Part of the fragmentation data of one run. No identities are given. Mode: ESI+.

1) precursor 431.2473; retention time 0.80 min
ms2 = {86.096: 0.11, 101.064: 0.10, 116.072: 0.09, 155.085: 0.12, 187.145: 0.39, 209.055: 0.09, 215.132: 0.08, 217.120: 1.00, 218.119: 0.13, 229.107: 0.08, 232.108: 0.09, 234.113: 0.09, 240.139: 0.13, 318.164: 0.16}

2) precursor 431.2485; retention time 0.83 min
ms2 = {86.093: 0.14, 101.071: 0.07, 120.068: 0.08, 127.089: 0.07, 142.122: 0.14, 143.122: 0.07, 187.140: 0.08, 197.157: 0.08, 199.107: 0.08, 217.117: 1.00, 218.120: 0.18, 244.139: 0.07, 318.172: 0.11, 332.150: 0.07}

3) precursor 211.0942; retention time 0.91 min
ms2 = {122.087: 0.15, 135.093: 0.30, 154.067: 0.18, 167.060: 0.16, 168.068: 0.46, 169.076: 0.57, 182.106: 0.15, 183.090: 1.00, 184.099: 0.15, 185.112: 0.22, 196.063: 0.82, 197.064: 0.62, 198.088: 0.18}

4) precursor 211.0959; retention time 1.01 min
ms2 = {110.074: 0.07, 119.029: 0.07, 143.068: 0.10, 154.072: 0.10, 168.069: 1.00, 169.071: 0.09, 172.014: 0.07, 179.066: 0.10, 181.073: 0.06, 183.091: 0.19, 192.088: 0.12, 193.079: 0.18, 196.063: 0.27, 197.070: 0.37}

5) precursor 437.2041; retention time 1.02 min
ms2 = {87.054: 0.11, 116.071: 0.12, 136.079: 0.22, 146.065: 0.11, 169.101: 0.11, 202.119: 0.12, 203.101: 1.00, 207.109: 0.35, 211.140: 0.23, 229.146: 0.15, 235.111: 0.23, 326.202: 0.11, 327.121: 0.11, 347.167: 0.11}

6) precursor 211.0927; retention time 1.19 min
ms2 = {132.044: 0.08, 156.977: 0.08, 168.069: 1.00, 168.977: 0.06, 169.070: 0.24, 182.089: 0.09, 183.091: 0.21, 184.093: 0.11, 193.079: 0.05, 196.064: 0.50, 197.067: 0.10}

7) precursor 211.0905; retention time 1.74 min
ms2 = {93.054: 0.06, 166.080: 0.08, 168.069: 0.74, 169.073: 0.27, 179.066: 0.09, 181.076: 0.08, 183.092: 0.27, 184.099: 0.08, 196.065: 0.46, 197.071: 0.36, 201.096: 0.12, 211.088: 1.00}

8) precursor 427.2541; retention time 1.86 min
ms2 = {98.063: 0.18, 170.139: 0.09, 197.132: 0.09, 211.147: 0.20, 215.132: 0.14, 217.116: 1.00, 229.098: 0.10, 239.084: 0.14, 244.137: 0.11, 245.121: 0.18, 298.098: 0.09, 309.104: 0.09, 314.175: 0.45, 315.169: 0.17}

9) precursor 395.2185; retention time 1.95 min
ms2 = {70.062: 0.23, 86.093: 0.17, 110.070: 0.93, 155.093: 0.60, 199.111: 0.30, 217.117: 0.59, 221.103: 0.16, 235.109: 0.35, 249.096: 0.28, 266.126: 1.00, 267.129: 0.17, 328.141: 0.15, 345.165: 0.27, 346.152: 0.14}

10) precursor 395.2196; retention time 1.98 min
ms2 = {70.064: 0.18, 86.095: 0.10, 110.071: 0.81, 111.074: 0.12, 155.093: 1.00, 217.118: 0.53, 249.097: 0.34, 266.125: 0.99, 267.130: 0.21, 300.147: 0.10, 315.176: 0.12, 322.178: 0.11, 328.131: 0.13, 345.165: 0.11}

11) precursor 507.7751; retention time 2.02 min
ms2 = {155.093: 0.15, 191.082: 0.14, 208.111: 0.14, 209.097: 0.12, 217.119: 1.00, 235.120: 0.12, 237.116: 0.17, 266.124: 0.28, 314.172: 0.53, 328.183: 0.18, 345.168: 0.14, 346.152: 0.16, 363.179: 0.29, 474.206: 0.29}

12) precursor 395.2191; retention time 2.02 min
ms2 = {110.073: 0.39, 138.066: 0.17, 155.095: 0.53, 207.124: 0.24, 217.116: 0.68, 245.113: 0.51, 249.102: 0.44, 262.134: 0.18, 266.128: 1.00, 267.127: 0.17, 314.176: 0.21, 339.198: 0.28, 345.157: 0.18, 364.181: 0.17}

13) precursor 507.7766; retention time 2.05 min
ms2 = {110.071: 0.15, 181.095: 0.15, 191.082: 0.20, 217.120: 1.00, 237.117: 0.20, 266.124: 0.37, 314.173: 0.50, 337.192: 0.13, 345.166: 0.32, 346.154: 0.22, 363.175: 0.27, 473.225: 0.14, 474.211: 0.21, 491.234: 0.13}

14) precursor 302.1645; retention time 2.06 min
ms2 = {70.064: 1.00, 84.043: 0.46, 98.057: 0.16, 116.071: 0.21, 130.052: 0.35, 136.076: 0.50, 147.074: 0.23, 169.133: 0.91, 170.134: 0.16, 197.127: 0.47, 227.106: 0.46, 233.131: 1.00, 244.128: 0.32, 261.124: 0.16}

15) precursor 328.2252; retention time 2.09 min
ms2 = {70.063: 0.23, 71.068: 0.05, 86.094: 0.08, 169.134: 0.18, 180.103: 0.07, 183.148: 0.13, 185.164: 0.14, 190.033: 0.08, 208.113: 0.08, 213.122: 0.23, 215.143: 0.25, 229.156: 1.00, 230.162: 0.19, 276.166: 0.11}

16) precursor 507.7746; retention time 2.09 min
ms2 = {110.065: 0.20, 181.093: 0.21, 191.081: 0.42, 213.121: 0.56, 217.118: 1.00, 218.128: 0.20, 233.100: 0.21, 267.121: 0.24, 314.171: 0.57, 346.149: 0.51, 376.119: 0.20, 446.205: 0.31, 474.204: 0.42, 492.224: 0.21}

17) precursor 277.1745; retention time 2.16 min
ms2 = {70.063: 0.97, 84.043: 0.55, 86.093: 0.43, 98.061: 0.19, 130.050: 0.28, 147.075: 0.25, 169.134: 0.48, 183.150: 1.00, 194.115: 0.23, 197.129: 0.24, 211.147: 0.57, 227.101: 0.26, 244.130: 0.31, 264.206: 0.34}

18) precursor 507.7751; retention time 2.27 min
ms2 = {110.069: 0.37, 181.098: 0.21, 191.085: 0.29, 195.112: 0.25, 217.120: 1.00, 218.124: 0.18, 244.157: 0.20, 245.103: 0.24, 263.134: 0.22, 266.126: 0.33, 314.172: 0.43, 345.166: 0.19, 346.148: 0.35, 363.177: 0.26}

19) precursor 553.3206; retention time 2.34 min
ms2 = {147.075: 0.11, 183.146: 0.10, 184.105: 0.09, 211.143: 0.31, 212.104: 0.40, 213.114: 0.10, 229.155: 1.00, 230.117: 0.37, 244.130: 0.23, 245.126: 0.10, 325.191: 0.12, 326.182: 0.10, 343.204: 0.14, 440.251: 0.15}

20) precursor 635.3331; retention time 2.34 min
ms2 = {147.076: 0.07, 195.111: 0.12, 211.147: 0.07, 217.120: 0.55, 229.153: 0.08, 277.091: 0.10, 294.182: 0.11, 296.156: 0.15, 314.172: 1.00, 315.173: 0.47, 341.179: 0.12, 391.240: 0.12, 618.325: 0.08, 633.313: 0.06}

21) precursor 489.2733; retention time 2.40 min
ms2 = {70.064: 0.11, 116.071: 0.13, 136.077: 0.29, 183.150: 0.60, 184.153: 0.07, 211.146: 0.72, 233.130: 1.00, 234.133: 0.10, 245.128: 0.10, 261.124: 0.75, 263.138: 0.21, 279.136: 0.25, 374.207: 0.11, 376.187: 0.09}

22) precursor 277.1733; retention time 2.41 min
ms2 = {70.064: 1.00, 125.070: 0.39, 139.086: 0.24, 150.056: 0.24, 167.081: 0.76, 168.083: 0.22, 183.151: 0.61, 184.108: 0.58, 195.078: 0.56, 211.143: 0.27, 212.101: 0.78, 229.151: 0.27, 239.141: 0.53, 267.132: 0.22}

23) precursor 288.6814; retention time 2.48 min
ms2 = {95.063: 0.13, 110.072: 1.00, 124.032: 0.09, 178.133: 0.53, 179.134: 0.14, 202.110: 0.12, 206.129: 0.14, 223.155: 0.58, 224.163: 0.15, 227.139: 0.11, 229.146: 0.09, 251.150: 0.23, 252.154: 0.10, 274.189: 0.10}

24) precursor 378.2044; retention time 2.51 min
ms2 = {70.064: 0.38, 86.096: 0.46, 139.086: 0.19, 157.060: 0.46, 167.082: 0.65, 175.068: 0.23, 184.110: 0.51, 195.078: 0.28, 201.124: 0.19, 203.070: 0.40, 212.102: 0.63, 229.156: 1.00, 230.153: 0.18, 309.145: 0.37}

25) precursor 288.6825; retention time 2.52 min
ms2 = {110.072: 0.97, 116.071: 0.16, 123.054: 0.07, 138.061: 0.05, 178.136: 0.90, 179.136: 0.11, 181.109: 0.06, 183.149: 0.06, 206.133: 0.08, 223.157: 1.00, 224.156: 0.14, 233.136: 0.08, 234.125: 0.07, 251.150: 0.27}

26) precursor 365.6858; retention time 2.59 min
ms2 = {70.064: 0.15, 84.041: 0.15, 84.080: 0.10, 101.996: 0.12, 104.048: 0.16, 116.072: 0.12, 120.082: 0.24, 147.111: 0.28, 167.084: 1.00, 195.080: 0.11, 208.098: 0.10, 217.133: 0.62, 226.152: 0.14, 244.167: 0.96}

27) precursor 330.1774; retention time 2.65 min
ms2 = {72.078: 0.19, 84.043: 0.21, 120.080: 0.28, 141.102: 0.82, 152.091: 0.16, 169.099: 0.88, 199.106: 0.20, 217.132: 1.00, 218.133: 0.18, 225.125: 0.18, 245.138: 0.17, 270.163: 0.46, 298.154: 0.62, 316.167: 0.15}

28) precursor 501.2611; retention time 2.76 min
ms2 = {70.065: 0.27, 155.084: 0.50, 183.146: 0.49, 184.075: 0.17, 204.138: 0.20, 217.137: 0.37, 230.114: 1.00, 231.112: 0.27, 233.130: 0.22, 252.130: 0.34, 261.130: 0.41, 301.191: 0.20, 337.224: 0.53, 387.206: 0.16}

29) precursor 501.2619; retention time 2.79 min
ms2 = {136.074: 0.29, 155.082: 0.41, 183.149: 0.38, 184.078: 0.23, 213.087: 0.34, 217.134: 0.25, 229.099: 0.35, 230.115: 1.00, 233.129: 0.24, 240.172: 0.19, 252.142: 0.22, 261.126: 0.19, 301.193: 0.16, 337.226: 0.40}

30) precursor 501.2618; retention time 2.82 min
ms2 = {120.082: 0.17, 136.075: 0.17, 155.081: 0.29, 183.151: 0.26, 213.089: 0.31, 217.134: 0.19, 230.117: 1.00, 231.118: 0.24, 233.129: 0.39, 245.132: 0.21, 252.129: 0.27, 261.121: 0.34, 301.191: 0.18, 337.219: 0.26}

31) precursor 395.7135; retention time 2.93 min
ms2 = {70.063: 0.46, 91.054: 0.33, 120.079: 0.33, 136.075: 1.00, 155.082: 0.28, 158.097: 0.11, 217.133: 0.96, 218.134: 0.31, 229.150: 0.35, 233.126: 0.36, 245.126: 0.74, 261.126: 0.41, 302.153: 0.14, 390.169: 0.11}

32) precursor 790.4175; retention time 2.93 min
ms2 = {136.076: 0.08, 155.082: 0.13, 217.134: 0.07, 229.154: 0.81, 230.158: 0.06, 233.129: 0.20, 245.129: 0.10, 261.124: 0.28, 286.177: 0.23, 337.230: 0.07, 383.231: 1.00, 384.234: 0.19, 530.304: 0.13, 790.411: 0.30}

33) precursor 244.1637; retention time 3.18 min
ms2 = {103.054: 0.47, 115.051: 0.54, 146.057: 0.34, 158.057: 0.36, 159.062: 0.85, 160.075: 0.32, 169.118: 0.35, 172.082: 0.46, 175.061: 1.00, 178.036: 0.34, 184.073: 0.54, 185.069: 0.58, 213.102: 0.41, 229.137: 0.45}

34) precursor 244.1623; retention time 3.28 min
ms2 = {130.059: 0.08, 143.985: 0.10, 146.080: 0.07, 155.074: 0.07, 159.066: 0.64, 160.082: 0.07, 172.079: 0.16, 173.078: 0.07, 175.065: 0.11, 183.091: 0.08, 184.074: 0.13, 199.086: 0.07, 212.108: 0.08, 244.166: 1.00}

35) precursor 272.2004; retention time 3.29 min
ms2 = {120.040: 0.08, 159.065: 0.29, 161.068: 0.06, 169.085: 0.07, 172.071: 0.25, 178.044: 0.07, 184.074: 0.31, 185.084: 0.16, 186.081: 0.16, 190.071: 0.08, 198.089: 0.08, 224.058: 0.11, 270.187: 0.48, 272.201: 1.00}

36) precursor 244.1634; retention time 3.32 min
ms2 = {131.064: 0.21, 132.990: 0.18, 147.068: 0.25, 159.069: 1.00, 162.053: 0.19, 172.080: 0.44, 174.060: 0.21, 184.075: 0.62, 185.077: 0.23, 188.055: 0.24, 202.101: 0.19, 212.098: 0.23, 219.127: 0.19, 242.155: 0.28}

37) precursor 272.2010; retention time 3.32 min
ms2 = {144.046: 0.08, 146.057: 0.08, 159.067: 0.32, 172.072: 0.15, 184.073: 0.18, 185.085: 0.17, 186.091: 0.16, 191.074: 0.07, 196.075: 0.07, 212.080: 0.07, 229.165: 0.13, 234.962: 0.10, 270.186: 0.26, 272.198: 1.00}

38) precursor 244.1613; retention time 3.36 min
ms2 = {146.043: 0.14, 158.055: 0.31, 158.169: 0.14, 159.069: 1.00, 160.076: 0.21, 162.053: 0.18, 167.076: 0.13, 172.072: 0.41, 175.062: 0.31, 183.067: 0.20, 184.078: 0.18, 185.078: 0.27, 186.091: 0.32, 242.152: 0.19}

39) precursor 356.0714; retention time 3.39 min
ms2 = {179.060: 0.74, 207.054: 1.00, 208.055: 0.43, 219.024: 0.45, 225.065: 0.33, 226.071: 0.13, 237.033: 0.25, 244.033: 0.18, 253.043: 0.61, 254.217: 0.12, 255.043: 0.54, 262.057: 0.11, 273.055: 0.81, 281.028: 0.15}

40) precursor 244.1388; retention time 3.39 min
ms2 = {158.061: 0.44, 159.068: 1.00, 160.074: 0.24, 162.057: 0.29, 172.078: 0.34, 173.079: 0.60, 175.063: 0.34, 176.071: 0.29, 183.071: 0.63, 184.074: 0.85, 185.081: 0.23, 198.086: 0.21, 216.106: 0.28, 242.156: 0.47}

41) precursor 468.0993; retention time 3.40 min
ms2 = {162.056: 0.06, 169.060: 0.05, 207.051: 0.10, 208.058: 0.05, 219.020: 0.08, 225.061: 0.07, 244.039: 0.10, 244.168: 0.14, 247.049: 1.00, 253.043: 0.16, 262.051: 0.04, 265.056: 0.10, 273.059: 0.11, 281.026: 0.08}

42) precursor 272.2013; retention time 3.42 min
ms2 = {158.057: 0.14, 159.068: 0.22, 160.076: 0.15, 163.977: 0.07, 172.074: 0.49, 184.075: 0.30, 185.081: 0.16, 188.055: 0.06, 198.094: 0.12, 206.043: 0.09, 207.051: 0.06, 224.051: 0.06, 270.186: 0.47, 272.200: 1.00}

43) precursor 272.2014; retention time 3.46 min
ms2 = {159.070: 0.23, 160.066: 0.05, 172.077: 0.19, 175.063: 0.08, 184.077: 0.16, 185.085: 0.14, 198.094: 0.10, 199.098: 0.07, 200.075: 0.04, 207.060: 0.05, 212.098: 0.04, 224.054: 0.04, 270.185: 0.51, 272.200: 1.00}

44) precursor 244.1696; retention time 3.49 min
ms2 = {67.019: 0.07, 111.079: 0.08, 159.068: 0.76, 160.074: 0.11, 168.075: 0.08, 172.078: 0.19, 174.052: 0.08, 175.064: 0.13, 184.074: 0.25, 185.083: 0.19, 186.056: 0.12, 198.089: 0.12, 242.151: 0.18, 244.170: 1.00}

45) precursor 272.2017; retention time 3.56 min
ms2 = {158.060: 0.07, 159.067: 0.37, 160.072: 0.10, 168.078: 0.05, 172.075: 0.37, 173.079: 0.06, 175.062: 0.07, 184.075: 0.25, 185.082: 0.09, 186.089: 0.10, 206.052: 0.05, 225.064: 0.05, 270.187: 0.40, 272.202: 1.00}

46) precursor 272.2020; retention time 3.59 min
ms2 = {159.067: 0.37, 160.073: 0.10, 168.081: 0.07, 172.077: 0.20, 173.084: 0.05, 176.068: 0.05, 184.076: 0.36, 185.084: 0.18, 186.094: 0.09, 198.088: 0.05, 199.097: 0.05, 207.056: 0.07, 270.186: 0.55, 272.202: 1.00}

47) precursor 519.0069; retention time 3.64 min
ms2 = {144.046: 0.05, 186.090: 0.06, 221.075: 0.06, 231.982: 0.05, 244.133: 0.05, 258.142: 0.11, 259.158: 0.06, 259.787: 0.06, 260.164: 1.00, 261.164: 0.14, 274.147: 0.05, 359.109: 0.06, 359.858: 0.05, 373.183: 0.05}

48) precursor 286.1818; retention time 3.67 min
ms2 = {158.059: 0.09, 159.068: 0.46, 160.077: 0.09, 162.055: 0.12, 172.075: 0.19, 175.063: 0.20, 183.067: 0.08, 184.074: 0.18, 188.074: 0.14, 198.088: 0.41, 268.173: 0.17, 270.186: 0.39, 284.205: 0.12, 286.182: 1.00}

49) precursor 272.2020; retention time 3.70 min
ms2 = {158.064: 0.03, 159.067: 0.48, 160.073: 0.09, 168.074: 0.04, 172.077: 0.23, 173.084: 0.05, 175.062: 0.07, 184.076: 0.44, 185.081: 0.17, 186.085: 0.09, 198.096: 0.05, 242.148: 0.04, 270.185: 0.52, 272.202: 1.00}

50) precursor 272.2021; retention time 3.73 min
ms2 = {158.057: 0.04, 159.068: 0.56, 160.073: 0.07, 172.076: 0.24, 173.084: 0.05, 175.064: 0.07, 176.068: 0.04, 184.074: 0.49, 185.083: 0.13, 186.086: 0.12, 198.091: 0.08, 199.095: 0.03, 270.186: 0.30, 272.202: 1.00}

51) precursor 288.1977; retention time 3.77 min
ms2 = {146.059: 0.06, 159.069: 0.39, 160.074: 0.15, 162.055: 0.09, 172.074: 0.15, 175.063: 0.10, 184.074: 0.15, 185.077: 0.08, 186.089: 0.09, 188.073: 0.07, 198.091: 0.16, 270.186: 0.23, 286.179: 0.29, 288.195: 1.00}

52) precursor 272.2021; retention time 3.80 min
ms2 = {146.055: 0.02, 158.059: 0.02, 159.067: 0.45, 160.071: 0.10, 168.077: 0.05, 172.074: 0.29, 173.084: 0.05, 184.075: 0.33, 185.080: 0.12, 186.087: 0.09, 188.073: 0.04, 198.092: 0.03, 270.185: 0.38, 272.201: 1.00}

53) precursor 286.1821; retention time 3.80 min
ms2 = {146.062: 0.12, 158.059: 0.16, 159.070: 0.51, 162.053: 0.25, 172.075: 0.15, 175.062: 0.37, 183.070: 0.38, 184.076: 0.40, 198.091: 0.46, 200.099: 0.12, 212.104: 0.11, 270.187: 0.17, 284.207: 0.14, 286.181: 1.00}

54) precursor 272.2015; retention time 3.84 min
ms2 = {159.069: 0.41, 160.073: 0.05, 162.058: 0.02, 168.079: 0.04, 172.077: 0.18, 173.079: 0.02, 175.062: 0.04, 184.076: 0.38, 185.079: 0.14, 186.087: 0.10, 187.095: 0.03, 199.095: 0.03, 270.186: 0.37, 272.201: 1.00}

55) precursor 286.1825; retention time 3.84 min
ms2 = {144.044: 0.16, 158.058: 0.23, 159.066: 0.85, 162.056: 0.14, 172.078: 0.14, 173.092: 0.14, 175.064: 0.22, 176.072: 0.15, 183.072: 0.28, 184.074: 0.70, 198.090: 0.62, 270.186: 0.24, 284.199: 0.15, 286.182: 1.00}

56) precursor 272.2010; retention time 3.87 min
ms2 = {120.040: 0.02, 159.067: 0.47, 160.072: 0.02, 168.079: 0.04, 172.076: 0.18, 173.080: 0.04, 175.059: 0.04, 184.076: 0.24, 185.082: 0.11, 186.087: 0.04, 198.093: 0.03, 202.082: 0.02, 270.186: 0.36, 272.201: 1.00}

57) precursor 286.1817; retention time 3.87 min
ms2 = {158.062: 0.11, 159.067: 0.44, 162.056: 0.20, 172.071: 0.19, 174.060: 0.12, 175.065: 0.33, 176.068: 0.11, 183.069: 0.08, 184.074: 0.22, 186.085: 0.19, 188.069: 0.09, 198.092: 0.23, 268.168: 0.08, 286.181: 1.00}

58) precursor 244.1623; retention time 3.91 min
ms2 = {104.053: 0.08, 122.059: 0.09, 159.068: 0.64, 160.074: 0.19, 172.079: 0.36, 175.060: 0.35, 185.086: 0.21, 186.054: 1.00, 189.070: 0.19, 201.078: 0.20, 202.086: 0.14, 214.127: 0.09, 217.122: 0.09, 242.149: 0.30}

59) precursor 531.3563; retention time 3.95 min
ms2 = {145.073: 0.11, 155.082: 0.17, 209.166: 0.10, 260.162: 0.45, 261.172: 0.23, 263.064: 0.11, 270.188: 1.00, 271.186: 0.37, 272.205: 0.79, 274.152: 0.10, 302.207: 0.11, 387.164: 0.10, 399.260: 0.12, 441.511: 0.11}

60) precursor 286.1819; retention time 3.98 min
ms2 = {158.061: 0.12, 159.067: 0.62, 160.075: 0.10, 162.057: 0.12, 172.077: 0.25, 175.064: 0.48, 176.069: 0.10, 183.067: 0.11, 184.072: 0.29, 185.083: 0.14, 186.084: 0.10, 198.091: 0.33, 212.109: 0.11, 286.180: 1.00}

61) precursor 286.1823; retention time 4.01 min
ms2 = {146.058: 0.11, 158.058: 0.11, 159.069: 0.54, 162.054: 0.17, 172.077: 0.16, 175.064: 0.23, 176.069: 0.08, 183.071: 0.15, 184.076: 0.31, 186.059: 0.16, 198.089: 0.31, 199.093: 0.10, 270.184: 0.12, 286.180: 1.00}

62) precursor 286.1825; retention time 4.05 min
ms2 = {146.058: 0.08, 158.061: 0.14, 159.067: 0.70, 162.055: 0.30, 172.076: 0.22, 174.060: 0.09, 175.066: 0.22, 183.069: 0.09, 184.075: 0.50, 185.085: 0.12, 188.071: 0.09, 198.092: 0.36, 240.142: 0.09, 286.182: 1.00}

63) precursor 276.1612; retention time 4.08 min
ms2 = {146.059: 0.20, 147.069: 0.19, 159.069: 0.24, 172.071: 0.07, 175.062: 1.00, 176.069: 0.11, 178.050: 0.19, 186.085: 0.11, 188.070: 0.24, 189.072: 0.09, 202.086: 0.08, 273.207: 0.08, 274.184: 0.93, 276.162: 0.26}

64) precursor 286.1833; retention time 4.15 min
ms2 = {158.062: 0.11, 159.069: 0.46, 160.073: 0.09, 162.054: 0.13, 172.076: 0.22, 175.063: 0.17, 183.068: 0.09, 184.076: 0.41, 185.081: 0.11, 186.076: 0.07, 188.074: 0.09, 198.091: 0.41, 199.094: 0.12, 286.182: 1.00}

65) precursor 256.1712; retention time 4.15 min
ms2 = {146.061: 0.13, 147.067: 0.07, 159.068: 1.00, 160.073: 0.25, 172.077: 0.33, 173.082: 0.13, 174.057: 0.07, 175.064: 0.82, 184.076: 0.38, 185.083: 0.20, 186.055: 0.69, 188.075: 0.31, 201.071: 0.08, 256.168: 0.32}

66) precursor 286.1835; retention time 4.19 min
ms2 = {158.060: 0.13, 159.069: 0.69, 162.054: 0.18, 172.076: 0.18, 175.064: 0.21, 183.069: 0.15, 184.076: 0.36, 186.067: 0.17, 188.070: 0.10, 198.092: 0.34, 199.100: 0.09, 212.109: 0.09, 284.200: 0.09, 286.182: 1.00}

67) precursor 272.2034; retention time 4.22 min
ms2 = {130.066: 0.02, 159.069: 0.63, 160.073: 0.09, 162.055: 0.02, 168.082: 0.05, 172.076: 0.28, 173.082: 0.04, 175.063: 0.03, 184.077: 0.36, 185.083: 0.20, 186.089: 0.08, 198.093: 0.03, 270.188: 0.43, 272.203: 1.00}

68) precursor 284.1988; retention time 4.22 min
ms2 = {146.058: 0.17, 158.060: 0.21, 159.069: 0.43, 160.071: 0.18, 172.077: 0.32, 175.065: 0.22, 184.076: 1.00, 185.081: 0.20, 186.060: 0.34, 196.078: 0.16, 198.092: 0.99, 212.107: 0.20, 240.135: 0.17, 284.200: 0.39}

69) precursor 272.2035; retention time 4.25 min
ms2 = {159.069: 0.57, 160.072: 0.08, 168.081: 0.04, 172.077: 0.27, 173.082: 0.06, 175.063: 0.03, 184.076: 0.36, 185.083: 0.19, 186.089: 0.07, 187.093: 0.02, 198.093: 0.04, 199.098: 0.02, 270.188: 0.43, 272.203: 1.00}

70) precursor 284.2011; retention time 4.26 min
ms2 = {146.059: 0.23, 158.058: 0.25, 159.066: 0.78, 160.074: 0.23, 162.055: 0.21, 172.076: 0.48, 175.065: 0.36, 183.068: 0.28, 184.075: 0.76, 185.082: 0.28, 186.057: 0.39, 188.070: 0.22, 198.090: 1.00, 284.201: 0.37}

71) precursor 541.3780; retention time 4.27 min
ms2 = {159.064: 0.04, 172.078: 0.03, 184.082: 0.03, 185.075: 0.04, 196.245: 0.03, 211.134: 0.03, 270.186: 0.99, 271.188: 0.22, 272.201: 1.00, 273.204: 0.19, 284.197: 0.03, 286.180: 0.07, 395.481: 0.03, 480.226: 0.02}

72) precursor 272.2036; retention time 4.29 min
ms2 = {158.062: 0.01, 159.069: 0.48, 160.072: 0.07, 168.081: 0.05, 172.077: 0.20, 173.082: 0.05, 175.062: 0.02, 184.077: 0.27, 185.083: 0.18, 186.090: 0.08, 187.093: 0.01, 198.092: 0.03, 270.187: 0.42, 272.203: 1.00}

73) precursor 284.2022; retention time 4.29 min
ms2 = {158.062: 0.22, 159.068: 0.94, 162.056: 0.35, 172.078: 0.20, 174.054: 0.20, 175.064: 0.24, 183.068: 0.19, 184.076: 1.00, 185.082: 0.20, 186.065: 0.21, 198.092: 0.80, 212.108: 0.28, 240.142: 0.20, 284.201: 0.42}

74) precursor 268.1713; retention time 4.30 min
ms2 = {158.062: 0.02, 159.069: 0.28, 160.071: 0.04, 168.082: 0.13, 170.060: 0.02, 172.077: 0.21, 173.081: 0.03, 183.067: 0.03, 184.077: 1.00, 185.084: 0.47, 186.090: 0.17, 198.091: 0.11, 199.095: 0.01, 268.171: 0.02}

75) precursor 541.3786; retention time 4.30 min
ms2 = {185.083: 0.04, 268.175: 0.03, 270.187: 0.94, 271.191: 0.19, 272.201: 1.00, 273.204: 0.16, 286.178: 0.06, 288.200: 0.06, 291.064: 0.02, 300.204: 0.02, 370.859: 0.04, 424.980: 0.03, 431.165: 0.02, 480.477: 0.03}

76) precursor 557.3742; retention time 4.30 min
ms2 = {159.070: 0.05, 215.094: 0.04, 270.185: 1.00, 271.191: 0.17, 272.202: 0.74, 273.211: 0.10, 284.192: 0.05, 286.022: 0.05, 286.179: 0.53, 287.182: 0.06, 288.195: 0.72, 289.194: 0.08, 315.117: 0.04, 397.440: 0.04}

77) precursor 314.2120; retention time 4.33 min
ms2 = {159.065: 0.39, 160.075: 0.24, 162.061: 0.19, 172.075: 0.39, 175.062: 0.27, 184.076: 0.54, 185.080: 0.18, 186.063: 0.18, 198.080: 0.17, 212.107: 0.23, 245.106: 0.20, 296.205: 0.21, 312.197: 0.20, 314.208: 1.00}

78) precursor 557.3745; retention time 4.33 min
ms2 = {159.071: 0.04, 174.061: 0.02, 198.092: 0.04, 270.186: 0.88, 271.193: 0.10, 272.202: 0.52, 272.310: 0.03, 273.202: 0.09, 284.206: 0.05, 286.180: 1.00, 287.180: 0.18, 288.197: 0.33, 289.202: 0.07, 313.964: 0.02}

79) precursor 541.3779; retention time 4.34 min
ms2 = {185.092: 0.02, 258.153: 0.02, 270.187: 1.00, 271.188: 0.23, 272.201: 0.55, 273.200: 0.07, 274.203: 0.03, 286.182: 0.13, 287.184: 0.02, 289.197: 0.02, 321.931: 0.02, 395.486: 0.02, 424.468: 0.02, 433.989: 0.02}

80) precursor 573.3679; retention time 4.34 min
ms2 = {162.056: 0.04, 198.091: 0.02, 212.108: 0.01, 226.120: 0.02, 272.209: 0.01, 284.200: 0.01, 286.182: 1.00, 287.184: 0.15, 288.197: 0.28, 289.194: 0.04, 299.220: 0.02, 362.256: 0.01, 400.177: 0.01, 450.976: 0.01}

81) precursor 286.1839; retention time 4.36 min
ms2 = {158.060: 0.16, 159.068: 0.45, 160.073: 0.08, 162.055: 0.15, 172.076: 0.19, 175.063: 0.15, 183.068: 0.13, 184.076: 0.48, 185.082: 0.11, 188.071: 0.08, 198.092: 0.51, 199.097: 0.08, 212.108: 0.10, 286.182: 1.00}

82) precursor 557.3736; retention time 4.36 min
ms2 = {176.118: 0.05, 184.075: 0.08, 185.083: 0.05, 270.188: 0.98, 271.183: 0.17, 272.201: 0.94, 273.204: 0.20, 274.210: 0.06, 284.202: 0.07, 286.180: 1.00, 287.187: 0.13, 288.199: 0.40, 289.198: 0.23, 298.208: 0.06}

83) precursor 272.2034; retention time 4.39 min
ms2 = {147.069: 0.01, 159.069: 0.48, 160.072: 0.05, 168.080: 0.04, 172.076: 0.20, 173.081: 0.05, 175.063: 0.09, 184.077: 0.32, 185.082: 0.18, 186.089: 0.08, 188.072: 0.02, 198.092: 0.02, 270.187: 0.39, 272.202: 1.00}

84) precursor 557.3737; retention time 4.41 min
ms2 = {172.090: 0.04, 270.186: 1.00, 271.188: 0.17, 272.199: 0.76, 273.205: 0.15, 274.202: 0.03, 284.199: 0.07, 285.207: 0.04, 286.183: 0.24, 288.199: 0.40, 289.192: 0.11, 292.054: 0.04, 298.211: 0.08, 362.062: 0.04}

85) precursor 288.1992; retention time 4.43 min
ms2 = {146.059: 0.03, 158.060: 0.02, 159.068: 0.29, 160.072: 0.05, 162.055: 0.08, 172.078: 0.08, 175.063: 0.17, 176.069: 0.03, 184.075: 0.02, 186.088: 0.09, 188.070: 0.04, 189.079: 0.02, 286.186: 0.10, 288.197: 1.00}

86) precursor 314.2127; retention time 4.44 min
ms2 = {158.064: 0.12, 159.064: 0.46, 160.073: 0.20, 172.079: 0.30, 175.063: 0.27, 176.071: 0.20, 184.077: 0.27, 187.103: 0.13, 197.082: 0.11, 198.089: 0.13, 202.085: 0.12, 224.108: 0.12, 296.204: 0.15, 314.211: 1.00}

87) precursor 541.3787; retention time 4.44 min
ms2 = {185.083: 0.02, 270.187: 1.00, 271.190: 0.24, 272.203: 0.74, 273.205: 0.11}

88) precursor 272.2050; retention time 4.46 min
ms2 = {130.066: 0.01, 146.059: 0.01, 158.059: 0.01, 159.069: 0.46, 160.073: 0.06, 168.081: 0.01, 172.077: 0.18, 173.082: 0.04, 175.063: 0.02, 184.076: 0.06, 185.082: 0.03, 186.089: 0.03, 270.187: 0.07, 272.205: 1.00}

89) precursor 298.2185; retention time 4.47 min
ms2 = {145.055: 0.02, 159.068: 0.38, 160.072: 0.09, 172.076: 0.33, 173.083: 0.07, 184.076: 0.03, 185.083: 0.02, 186.090: 0.04, 198.092: 0.05, 200.104: 0.02, 210.091: 0.03, 226.118: 0.01, 296.199: 0.07, 298.218: 1.00}

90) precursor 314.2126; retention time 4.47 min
ms2 = {158.060: 0.12, 159.069: 0.63, 160.072: 0.09, 172.076: 0.32, 173.081: 0.09, 174.053: 0.08, 175.063: 0.28, 183.070: 0.11, 184.076: 0.22, 188.069: 0.12, 198.093: 0.12, 210.094: 0.07, 296.202: 0.10, 314.212: 1.00}

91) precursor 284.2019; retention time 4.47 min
ms2 = {146.059: 0.48, 159.068: 0.94, 162.054: 0.21, 172.077: 0.28, 173.084: 0.20, 174.058: 0.17, 175.061: 0.75, 184.076: 0.52, 185.080: 0.16, 186.056: 0.47, 188.071: 0.30, 198.093: 0.23, 202.085: 0.17, 284.202: 1.00}

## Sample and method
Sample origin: Pseudomonas aeruginosa
Mass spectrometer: microTOF LC
Preparation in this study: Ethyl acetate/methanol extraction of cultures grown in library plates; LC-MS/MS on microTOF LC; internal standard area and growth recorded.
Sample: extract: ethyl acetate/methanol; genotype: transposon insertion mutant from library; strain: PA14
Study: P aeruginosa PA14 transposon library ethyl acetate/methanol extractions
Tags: proteomics
MassIVE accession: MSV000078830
